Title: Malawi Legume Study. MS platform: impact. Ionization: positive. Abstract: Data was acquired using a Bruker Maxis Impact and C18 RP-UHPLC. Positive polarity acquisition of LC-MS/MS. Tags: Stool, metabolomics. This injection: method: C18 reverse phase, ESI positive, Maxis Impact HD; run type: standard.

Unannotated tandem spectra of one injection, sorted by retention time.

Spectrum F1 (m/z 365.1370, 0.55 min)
# MZ RA
365.1420 100
177.0198 13
176.9711 12
210.9910 9
280.9441 8
310.9278 8
339.9119 8
322.1779 7
338.8985 7
360.2169 7

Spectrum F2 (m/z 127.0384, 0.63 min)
# MZ RA
127.0374 100
84.9589 32
102.9685 8
83.0495 7
110.0347 5
108.0496 5
105.0020 4
104.9665 4
81.0247 3
99.0142 3

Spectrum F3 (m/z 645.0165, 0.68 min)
# MZ RA
645.0205 100
337.1016 50
437.1553 21
543.9504 19
331.8482 18
300.7774 16
534.9902 16
269.9643 15
304.8843 15
316.1067 15

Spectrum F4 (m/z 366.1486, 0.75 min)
# MZ RA
242.9560 100
215.0248 91
81.0711 83
197.0156 80
326.9127 74
230.0327 71
145.1011 66
203.0599 66
95.0883 60
150.9794 60

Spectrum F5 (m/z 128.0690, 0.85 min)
# MZ RA
110.0631 100
109.0275 73
128.0709 58
86.9679 39
82.0366 31
110.9732 28
118.9433 27

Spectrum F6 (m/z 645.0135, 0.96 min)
# MZ RA
645.0204 100
149.0578 30
337.1238 29
509.5732 23
642.1628 22
278.2323 20
314.9451 20
439.9903 20
539.3747 20
209.0708 20

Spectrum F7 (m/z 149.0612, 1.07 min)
# MZ RA
149.0596 100
105.0329 35
115.0331 3
102.9615 3
124.9777 3
122.0183 2
131.9924 2

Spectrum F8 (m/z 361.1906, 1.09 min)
# MZ RA
163.0767 100
105.0310 20
278.9872 15
304.0925 14
213.9676 11
149.0232 9
149.0583 9
89.0573 8
312.0579 8
164.9842 8

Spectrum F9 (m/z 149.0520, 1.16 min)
# MZ RA
105.0336 100
102.0947 14
122.0132 14
132.0036 14
120.9967 13
77.0385 11
134.0113 10
104.8949 9
118.9909 9
131.0874 8

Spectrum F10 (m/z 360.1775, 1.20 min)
# MZ RA
163.0762 100
348.6698 12
293.8768 12
137.0636 11
307.9795 10
302.9672 10
210.9681 9
283.8950 9
301.1375 9
149.0253 8

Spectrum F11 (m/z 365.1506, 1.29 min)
# MZ RA
180.0373 100
337.2000 75
194.9373 67
274.9635 67
290.0062 64
277.1072 58
89.0602 56
357.2340 50
149.0198 44

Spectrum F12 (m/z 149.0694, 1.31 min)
# MZ RA
105.0338 100
122.0189 18
132.0332 13
104.0433 9

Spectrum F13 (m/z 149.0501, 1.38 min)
# MZ RA
105.0342 100
105.0178 14
124.9871 12
77.0357 11
91.0292 10
104.0067 9
132.0858 8
122.0214 8
106.0421 7

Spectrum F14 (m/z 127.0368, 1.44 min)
# MZ RA
127.0380 100
84.9599 29
102.9705 17
109.0460 5
85.0417 4

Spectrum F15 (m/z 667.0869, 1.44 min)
# MZ RA
622.0283 100
623.0313 16
621.9573 11
393.9696 8
540.0042 6
269.9359 4
289.9399 4
212.9251 4
267.9429 4
288.9279 4

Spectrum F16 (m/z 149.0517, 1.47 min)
# MZ RA
105.0340 100
91.0476 16
137.0073 12
133.0916 10
121.9993 7
106.0367 6

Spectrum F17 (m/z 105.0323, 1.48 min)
# MZ RA
105.0361 100
77.0373 14
95.0469 6
97.0097 6
91.9568 5

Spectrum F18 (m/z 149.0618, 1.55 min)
# MZ RA
149.0596 100
105.0331 19
122.0181 4
135.0285 3
125.0040 3
104.9992 2
146.0295 2
106.0368 2
84.9607 2
79.0137 2

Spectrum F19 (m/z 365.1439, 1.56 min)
# MZ RA
149.0193 100
236.9375 98
336.9754 93
278.9603 70
337.2098 70
259.1236 61
261.0528 61
363.2385 61
363.1298 59
197.0093 56

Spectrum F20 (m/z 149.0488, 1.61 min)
# MZ RA
105.0330 100
122.0182 17
134.0813 14
130.9660 10
130.0094 9

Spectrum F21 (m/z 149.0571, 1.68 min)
# MZ RA
149.0587 100
105.0339 15
130.0833 4
131.9998 4
121.0369 3
132.0426 2

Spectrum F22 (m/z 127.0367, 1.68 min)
# MZ RA
127.0398 100
84.9586 37
84.0234 8
81.0359 7
116.9761 7
120.9770 6
109.0268 5
99.0466 4
110.0617 4

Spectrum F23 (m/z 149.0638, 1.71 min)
# MZ RA
105.0335 100
132.0032 22
122.0148 20
103.8958 12
107.0300 11
84.9593 9
99.0048 8
81.0330 7
102.9727 7
141.0889 7

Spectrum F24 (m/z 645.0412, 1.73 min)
# MZ RA
149.0629 100
642.0226 41
385.7102 40
524.2930 40
380.8656 34
539.6833 34
274.9348 33
358.9040 29
596.9851 29
272.8563 28

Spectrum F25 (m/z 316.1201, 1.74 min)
# MZ RA
149.0589 100
150.0659 12
105.0313 11
149.0276 3

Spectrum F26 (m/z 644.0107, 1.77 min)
# MZ RA
644.0056 100
641.5121 10
602.0167 10
149.0616 6
510.0059 6
641.0277 6
385.4418 5
363.0235 5
185.0437 5
216.0373 4

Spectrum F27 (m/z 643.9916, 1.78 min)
# MZ RA
149.0602 100
337.1040 78
318.7910 62
637.9743 60
520.0028 57
315.3798 53
538.0116 53
335.0214 52
239.0509 50
564.9121 50

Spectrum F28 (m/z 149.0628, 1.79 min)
# MZ RA
149.0592 100
105.0337 17
122.0181 5
131.9976 2
120.9834 2
77.0368 2
95.0865 2
139.0319 2
84.9480 2
113.0992 2

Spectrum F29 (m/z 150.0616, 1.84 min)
# MZ RA
150.0631 100
105.0305 57
95.0457 19
106.0348 18
136.9829 18
140.9525 17
99.0026 17

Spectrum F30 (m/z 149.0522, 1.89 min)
# MZ RA
105.0332 100
103.9959 45
130.0868 34
106.0394 26
132.0079 17
122.0180 15

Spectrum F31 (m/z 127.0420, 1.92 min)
# MZ RA
127.0382 100
84.9593 28
114.0331 9
97.0682 9
114.9709 8
115.0278 8
80.0486 7

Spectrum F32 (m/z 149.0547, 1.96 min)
# MZ RA
105.0342 100
106.0302 16
132.0926 14
97.0027 13
107.0815 12
87.0420 11
132.8970 10
107.0448 10
121.0307 9
131.0482 9

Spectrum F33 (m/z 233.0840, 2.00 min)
# MZ RA
177.9264 100
131.9786 94
199.0469 89
218.0720 80
105.0352 77
141.0194 71
215.0269 66
229.9953 60
204.9509 57
167.9161 51

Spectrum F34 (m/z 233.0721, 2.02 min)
# MZ RA
215.0247 100
209.0343 93
190.9630 83
210.9675 79
221.0291 69
168.9429 66

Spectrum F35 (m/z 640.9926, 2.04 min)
# MZ RA
602.0283 100
272.3004 60
483.9443 59
282.0852 57
484.8004 57
283.8721 55
517.9839 52
218.0322 48
412.9862 48
488.8391 48

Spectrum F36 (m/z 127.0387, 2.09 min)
# MZ RA
127.0377 100
84.9594 15
100.9921 9
102.9671 7
120.9807 5
125.0226 5

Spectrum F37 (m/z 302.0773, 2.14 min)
# MZ RA
302.0784 100
203.0624 49
201.0106 42
129.0302 41
226.0178 36
268.9369 36
299.0094 32
207.0498 31
166.8636 28
246.9806 28

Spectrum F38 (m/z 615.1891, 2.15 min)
# MZ RA
337.1055 100
338.1078 24
301.0736 14
337.0658 4

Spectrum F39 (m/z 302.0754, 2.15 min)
# MZ RA
302.0797 100
226.0235 11
223.0628 11
95.0839 9
182.0925 8
227.0187 8
280.1534 8
98.1043 7
280.9209 7
177.1101 7

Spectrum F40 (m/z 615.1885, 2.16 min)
# MZ RA
337.1047 100
338.1072 20
301.0747 12

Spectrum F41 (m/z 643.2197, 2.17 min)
# MZ RA
365.1340 100
366.1418 33
301.0708 18
337.1050 18
367.1394 13
597.0552 11
279.0901 10
613.1289 9
325.1356 9
465.1024 9

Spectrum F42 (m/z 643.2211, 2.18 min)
# MZ RA
365.1364 100
366.1376 27
337.1108 19
602.0103 17
149.0597 17
301.0757 12
640.9982 12
340.0067 10
546.8713 9
371.0659 9

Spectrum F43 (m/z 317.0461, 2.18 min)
# MZ RA
149.0599 100
150.0628 22
105.0343 15
106.0367 4
151.0803 4

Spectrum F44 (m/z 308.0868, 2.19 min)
# MZ RA
308.0913 100
184.0058 66
124.0873 58
204.0478 52
148.0518 42
241.1086 34
291.0437 30
266.9465 28
265.1406 26
272.2851 26

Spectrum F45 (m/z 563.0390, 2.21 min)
# MZ RA
293.0149 100
294.0188 20
271.0299 14
334.0446 11
311.0328 11
295.0096 10
292.9747 10
345.0037 7
345.9292 7
363.0062 6

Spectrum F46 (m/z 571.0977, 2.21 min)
# MZ RA
301.0736 100
293.0084 30
472.2754 10
301.0186 10
439.9457 10
303.0730 8
383.1146 8
242.9879 8
330.1523 7
284.0676 7

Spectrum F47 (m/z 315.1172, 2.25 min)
# MZ RA
149.0594 100
105.0318 12
150.0611 11

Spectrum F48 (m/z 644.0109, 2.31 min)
# MZ RA
644.0078 100
641.0015 14
445.4733 13
514.9937 13
641.4897 11
149.0617 9
508.0573 9
228.0508 9
322.0505 9
247.9312 8

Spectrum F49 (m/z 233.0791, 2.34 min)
# MZ RA
233.0795 100
197.0120 11
217.1055 11
203.0318 11
141.0659 8
187.1410 7
139.0728 7
105.0320 7
209.9906 7
130.0846 6

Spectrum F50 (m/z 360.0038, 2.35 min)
# MZ RA
163.0748 100
255.9715 10
339.9996 10
181.0348 9
240.9974 9
276.9893 9
348.9935 8
228.9711 8
239.1438 8
197.0126 7

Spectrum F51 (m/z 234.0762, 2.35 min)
# MZ RA
234.0798 100
205.0422 50
197.9934 48
158.9340 44
212.0057 37
198.0301 33
105.0247 31
231.1299 30

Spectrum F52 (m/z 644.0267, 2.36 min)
# MZ RA
602.0192 100
496.6737 75
149.0598 73
622.0417 55
541.5319 51
570.0196 43
463.2369 41
200.9491 40
460.9977 40
442.4833 39

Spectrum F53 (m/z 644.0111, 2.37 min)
# MZ RA
644.0112 100
640.9998 14
253.2263 6
330.9568 6
189.0596 6
411.9657 6
440.9104 6
236.0385 5
311.0569 5
150.0645 5

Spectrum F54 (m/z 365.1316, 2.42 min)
# MZ RA
202.0169 100
325.0522 90
155.0373 76
105.0262 68
275.9937 68
265.0127 63
363.1782 63
107.0707 61
301.9560 61
262.0718 58

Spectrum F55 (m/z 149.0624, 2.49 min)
# MZ RA
149.0589 100
105.0335 18
126.9946 3
99.0025 3
122.0049 2
91.0549 2
144.9796 2

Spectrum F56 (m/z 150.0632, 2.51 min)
# MZ RA
105.0328 100
150.0647 93
146.0348 28
128.0188 27
127.0119 16
98.9982 14
144.9782 13
131.9766 11
132.0036 11
95.0459 11

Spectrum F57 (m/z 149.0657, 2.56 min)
# MZ RA
105.0336 100
122.0179 12
78.9966 9
109.1056 9
84.9624 9
78.0412 7
124.0154 6

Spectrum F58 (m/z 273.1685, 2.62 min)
# MZ RA
273.1693 100
242.9763 18
230.9881 12
172.9398 11
177.1101 10
189.2436 10
255.0873 9
93.0697 9
194.9488 9
245.0760 9

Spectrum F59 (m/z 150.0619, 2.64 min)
# MZ RA
105.0363 100
150.0612 79
107.0211 28
136.0189 23
99.0027 16

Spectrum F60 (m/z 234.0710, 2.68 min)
# MZ RA
208.0450 100
207.0596 84
170.2208 48
160.9876 45
134.9618 43
176.8846 34
208.0735 34
106.0334 29
118.9311 28

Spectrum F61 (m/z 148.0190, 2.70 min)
# MZ RA
105.0324 100
115.0218 27
142.0256 27
77.0384 20
84.9613 19
118.9995 19
130.9977 19
130.0067 16

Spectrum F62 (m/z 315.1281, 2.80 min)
# MZ RA
149.0594 100
105.0350 17
150.0622 12

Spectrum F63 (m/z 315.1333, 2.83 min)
# MZ RA
149.0593 100
105.0340 12
150.0612 10

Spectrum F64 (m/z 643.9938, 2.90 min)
# MZ RA
501.9832 100
601.1908 82
311.1784 79
377.7621 79
442.2915 79
608.9997 79
229.0605 74
571.3124 71
398.7812 66
434.9030 66

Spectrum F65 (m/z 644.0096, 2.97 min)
# MZ RA
644.0039 100
365.1251 16
316.8985 9
601.9828 9
395.0100 8
392.9821 8
183.0194 7
271.8714 7
304.9739 7
547.9852 7

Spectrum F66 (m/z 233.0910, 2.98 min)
# MZ RA
149.0166 100
169.0014 100
214.1538 92
170.0185 78
190.9975 78
197.0095 75
207.0497 75
147.0896 69
190.0821 69
169.9488 64

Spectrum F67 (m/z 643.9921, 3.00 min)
# MZ RA
641.5181 100
477.9449 84
347.2014 80
521.9590 78
637.9624 72
325.0490 66
149.0565 64
309.9697 64
584.3073 64
337.1057 62

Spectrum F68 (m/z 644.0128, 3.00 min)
# MZ RA
644.0125 100
641.0046 12
337.1062 6
450.6901 4
410.8689 4
359.1324 4
344.8585 4
543.8392 4
397.0267 4
286.9348 3

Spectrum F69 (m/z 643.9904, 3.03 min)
# MZ RA
149.0603 100
315.1376 64
327.2056 64
517.2534 54
357.3924 52
602.0472 52
637.9623 51
529.4834 49
540.1609 49
622.0237 49

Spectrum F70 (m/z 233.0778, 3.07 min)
# MZ RA
233.0782 100
215.0277 14
218.0693 14
127.0977 11
209.0640 10
159.1103 10
170.9293 7
156.1008 7
148.0115 7
97.9665 7

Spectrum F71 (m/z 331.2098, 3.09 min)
# MZ RA
149.0602 100
331.2079 20
150.0622 15
329.1937 6
159.0093 3

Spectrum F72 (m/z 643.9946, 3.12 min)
# MZ RA
641.0402 100
528.0516 80
282.0745 77
641.0107 77
207.0182 73
361.2087 73
337.1040 70
602.0115 70
316.1238 68
507.8499 64

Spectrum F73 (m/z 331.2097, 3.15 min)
# MZ RA
149.0592 100
331.2089 98
329.1911 12
150.0634 11

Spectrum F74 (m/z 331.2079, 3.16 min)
# MZ RA
149.0592 100
331.2084 91

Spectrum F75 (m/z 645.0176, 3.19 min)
# MZ RA
645.0146 100
337.1080 64
372.0513 26
329.1595 24
503.9072 23
233.0708 23
425.1445 22
511.0214 22
404.9153 21
480.9934 21

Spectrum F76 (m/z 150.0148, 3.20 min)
# MZ RA
105.0352 100
150.0141 83
89.0600 57
121.0218 21

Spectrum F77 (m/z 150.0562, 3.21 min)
# MZ RA
105.0328 100
132.1055 48
110.0099 41
99.0049 19

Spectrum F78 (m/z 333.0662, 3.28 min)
# MZ RA
333.0626 100
149.0597 73
150.0644 9
331.2104 3
105.0287 3

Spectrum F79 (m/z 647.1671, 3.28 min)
# MZ RA
337.1053 100
333.0626 36
338.1088 23
644.0098 14
334.0659 9
335.0582 3

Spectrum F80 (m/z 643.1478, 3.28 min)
# MZ RA
333.0612 100
337.1021 67
334.0668 16
641.0019 11
641.5068 7
602.0306 6
192.1746 6
225.1735 5
430.9473 5
337.2000 4

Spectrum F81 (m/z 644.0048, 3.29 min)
# MZ RA
644.0112 100
333.0621 49
337.1051 41
602.0225 10
332.0756 7
640.9975 7
642.3410 6
513.7950 5
585.7886 5
328.1336 4

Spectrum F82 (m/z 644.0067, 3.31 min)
# MZ RA
644.0111 100
337.1005 18
207.0774 12
602.0222 12
296.0193 11
215.0217 10
237.0384 10
289.0122 9
601.3115 9
642.2348 9

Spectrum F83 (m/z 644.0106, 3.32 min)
# MZ RA
644.0092 100
337.1099 12
506.5238 11
602.0214 11
571.3782 10
603.0211 9
542.0097 8
140.0688 7
460.9669 7
470.9564 7

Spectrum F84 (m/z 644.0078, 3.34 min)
# MZ RA
644.0129 100
641.0038 11
642.3503 7
539.0123 6
329.0217 5
461.9810 5
526.2047 5
521.5327 5
406.0637 5
463.1654 5

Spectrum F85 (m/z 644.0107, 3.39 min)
# MZ RA
644.0143 100
641.0034 15
641.5118 9
435.3706 9
532.2178 9
126.0280 9
447.0177 9
146.9997 8
278.8852 8
434.9887 8

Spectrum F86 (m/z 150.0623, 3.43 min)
# MZ RA
105.0335 100
150.0642 50
132.0092 40
99.0036 38
78.0452 28
148.0512 28

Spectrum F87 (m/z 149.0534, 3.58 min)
# MZ RA
105.0333 100
100.0226 8
126.0229 8
93.0373 7
103.9983 6
85.0830 5

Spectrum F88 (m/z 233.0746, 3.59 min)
# MZ RA
215.0434 100
123.0734 71
117.9995 69
222.9785 60
111.1399 58
133.0198 58
167.0620 56
200.0464 56
147.0022 47
198.9847 44

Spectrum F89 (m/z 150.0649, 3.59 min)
# MZ RA
150.0616 100
105.0314 48
128.0197 25
122.0204 22
137.9068 16
137.0533 15
117.0263 14
131.0865 13
123.0214 12
130.0666 9

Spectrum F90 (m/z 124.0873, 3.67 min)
# MZ RA
124.0866 100
84.0446 13
111.9992 8
84.9589 6

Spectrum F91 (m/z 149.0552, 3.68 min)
# MZ RA
149.0582 100
105.0340 15
132.0052 3
146.0240 2
127.0124 2
135.0361 2
95.0490 2

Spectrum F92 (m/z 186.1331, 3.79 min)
# MZ RA
163.1153 100
181.1282 23
186.1310 18
164.1180 10
127.0919 9
181.9565 8
79.0122 8
84.9586 8
102.9685 8
145.0949 8

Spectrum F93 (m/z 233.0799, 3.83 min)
# MZ RA
233.0777 100
149.0061 11
163.0256 9
172.9534 9
191.1262 9
110.9678 8
209.0271 8
197.0173 7
210.9562 6
168.9942 6

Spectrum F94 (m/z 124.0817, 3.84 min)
# MZ RA
90.9458 100
113.9400 72
122.0373 50

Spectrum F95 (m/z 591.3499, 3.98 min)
# MZ RA
278.1915 100
191.0825 25
279.1953 20
233.1370 15
406.8586 13
192.0922 12
387.9373 12
304.0236 11
132.0588 11
143.0399 11

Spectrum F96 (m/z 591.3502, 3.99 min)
# MZ RA
278.1930 100
279.1920 36
233.1304 23
492.4362 8
491.1440 8
509.7444 8
191.0636 7
512.4570 7
178.0719 6
344.9331 6

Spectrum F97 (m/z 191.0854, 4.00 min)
# MZ RA
191.0838 100
165.0640 12
115.0550 8
167.9669 8
134.9440 7
176.9835 7
122.0841 7
99.0482 6
148.0774 5

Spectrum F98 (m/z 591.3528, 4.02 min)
# MZ RA
278.1898 100
279.1950 24
278.1443 12
218.1050 11
220.0577 11
233.1261 11
501.1042 9
377.0881 8
322.8776 8
382.1598 8

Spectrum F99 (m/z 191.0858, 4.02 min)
# MZ RA
191.0861 100
165.9941 7
101.0598 6
167.9655 5
168.9706 5
189.0742 5

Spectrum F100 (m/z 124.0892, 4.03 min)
# MZ RA
124.0872 100
83.0591 8
115.9619 6
84.9574 5

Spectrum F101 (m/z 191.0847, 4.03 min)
# MZ RA
191.0858 100
189.0742 15
153.0412 8
144.9720 8
157.9784 6
160.0041 5
168.9766 5
151.9390 5
150.0706 5
124.0724 5

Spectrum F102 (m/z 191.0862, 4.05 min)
# MZ RA
191.0846 100
189.0723 22
165.0711 15
143.9747 5
149.0291 5
173.9908 4
109.0366 4
167.9733 4
130.0248 4
177.0145 3

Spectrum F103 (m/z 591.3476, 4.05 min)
# MZ RA
278.1916 100
279.1909 20
233.1318 18
460.9867 7
311.0278 6
381.0094 6
293.1324 5
462.6886 5
469.0828 5
534.9899 5

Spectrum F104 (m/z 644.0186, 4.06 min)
# MZ RA
602.0259 100
306.2530 81
308.9752 77
531.0957 71
362.6704 67
640.9793 67
318.8151 65
346.0604 60
351.0645 60
476.4676 60

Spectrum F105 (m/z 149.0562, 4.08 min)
# MZ RA
149.0593 100
105.0334 25
95.0493 3
99.0020 3
109.0989 3
131.9260 2
106.0382 2
130.0852 2
147.0009 2
80.9921 2

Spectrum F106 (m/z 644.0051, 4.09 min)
# MZ RA
644.0095 100
640.9982 13
602.0228 13
642.0004 10
337.0807 9
299.9781 9
333.1979 8
432.8102 8
458.3054 8
127.0428 7

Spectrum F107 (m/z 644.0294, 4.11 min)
# MZ RA
378.9774 100
564.0314 95
601.1627 88
512.1942 85
200.0233 75
242.0714 75
326.1812 73
534.2448 73
642.0662 73
117.9962 67

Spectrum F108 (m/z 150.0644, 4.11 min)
# MZ RA
105.0377 100
106.0387 48
77.0396 32
97.9907 32
118.9845 32
132.0051 32
122.0161 29
133.9650 25
91.0529 24
105.9597 21

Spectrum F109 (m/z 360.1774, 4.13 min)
# MZ RA
163.0748 100
340.0717 12
195.1077 11
289.8891 11
292.9380 11
189.0403 10
255.0546 10
202.9530 9
300.9453 9
323.0783 9

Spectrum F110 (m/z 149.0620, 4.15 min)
# MZ RA
149.0606 100
105.0342 10
130.0956 3
116.9855 2
95.0482 2
104.0100 2
125.9436 2
106.0357 2
107.9660 2
132.0038 2

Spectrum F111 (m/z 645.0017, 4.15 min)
# MZ RA
645.0095 100
337.0943 87
574.4754 65
149.0590 62
261.9626 58
308.0883 54
419.8649 54
271.9313 52
480.1543 52
262.1072 46

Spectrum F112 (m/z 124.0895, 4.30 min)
# MZ RA
124.0868 100
113.9614 8
94.0260 5

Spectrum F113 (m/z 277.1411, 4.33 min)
# MZ RA
191.0862 100
179.0895 86
233.1310 82
218.1146 69
154.0813 49
117.0693 48
277.1417 47
155.0864 45
225.0738 40
231.9346 36

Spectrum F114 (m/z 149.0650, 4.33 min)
# MZ RA
105.0336 100
77.0388 30
95.0505 22
105.0609 16
104.9323 12
106.0348 11
122.0711 11
132.0059 10
75.0395 9

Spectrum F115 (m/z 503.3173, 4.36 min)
# MZ RA
503.3191 100
215.1391 14
348.1206 14
481.1880 12
476.9285 11
372.9395 9
458.0289 9
206.8998 8
244.8835 8
247.0658 8

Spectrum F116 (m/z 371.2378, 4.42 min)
# MZ RA
371.2419 100
360.0036 19
349.9745 16
348.0029 16
278.9688 15
328.0989 15
349.0028 14
352.2497 14
357.9676 13
357.9976 13

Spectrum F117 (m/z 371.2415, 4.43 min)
# MZ RA
371.2400 100
358.0186 7
269.1742 7
333.9478 7
106.9546 7
349.9619 7
168.9776 6
313.0415 6
176.9771 6
229.9186 6

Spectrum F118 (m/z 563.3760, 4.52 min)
# MZ RA
563.3790 100
337.1068 8
398.0049 7
223.1032 6
351.1497 5
359.0013 5
526.1189 5
176.0629 4
437.3052 4
476.6740 4
